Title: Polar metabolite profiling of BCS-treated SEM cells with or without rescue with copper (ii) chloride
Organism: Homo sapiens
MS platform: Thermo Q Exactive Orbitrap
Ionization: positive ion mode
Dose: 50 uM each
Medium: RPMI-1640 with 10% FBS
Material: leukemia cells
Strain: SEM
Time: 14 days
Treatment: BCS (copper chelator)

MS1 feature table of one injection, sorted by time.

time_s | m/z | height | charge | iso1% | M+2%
485 | 289.103 | 7.5e4 | - | - | -
487 | 363.069 | 7.7e5 | - | - | -
487 | 358.114 | 5.4e5 | - | - | -
487 | 532.132 | 5.0e5 | - | - | -
487 | 154.044 | 5.0e5 | - | - | -
487 | 139.050 | 4.7e5 | - | - | -
487 | 247.129 | 4.6e5 | - | - | -
487 | 362.073 | 2.2e5 | - | - | -
487 | 257.077 | 2.2e5 | - | - | -
487 | 379.043 | 2.0e5 | - | - | -
487 | 362.085 | 2.0e5 | - | - | -
487 | 130.123 | 1.8e5 | - | - | -
487 | 204.064 | 1.5e5 | - | - | -
487 | 74.023 | 1.4e5 | - | - | -
487 | 366.082 | 1.2e5 | - | - | -
487 | 379.029 | 1.2e5 | - | - | -
487 | 392.117 | 9.2e4 | - | - | -
488 | 327.108 | 3.5e5 | - | - | -
488 | 194.118 | 3.4e5 | - | - | -
488 | 349.032 | 3.3e5 | - | - | -
488 | 332.063 | 3.1e5 | - | - | -
488 | 331.043 | 2.5e5 | - | - | -
488 | 229.082 | 2.3e5 | - | - | -
488 | 501.124 | 2.3e5 | - | - | -
488 | 303.081 | 2.1e5 | - | - | -
488 | 722.506 | 2.0e5 | - | - | -
488 | 163.071 | 1.9e5 | - | - | -
488 | 219.057 | 1.7e5 | - | - | -
488 | 293.067 | 1.6e5 | - | - | -
488 | 403.136 | 1.4e5 | - | - | -
488 | 193.047 | 1.1e5 | - | - | -
488 | 237.196 | 1.1e5 | - | - | -
488 | 664.454 | 9.9e4 | - | - | -
488 | 193.159 | 9.8e4 | - | - | -
489 | 182.027 | 4.2e5 | - | - | -
489 | 183.040 | 4.1e5 | - | - | -
489 | 247.078 | 3.5e5 | - | - | -
489 | 144.138 | 3.1e5 | - | - | -
489 | 443.072 | 2.9e5 | - | - | -
489 | 203.102 | 2.8e5 | - | - | -
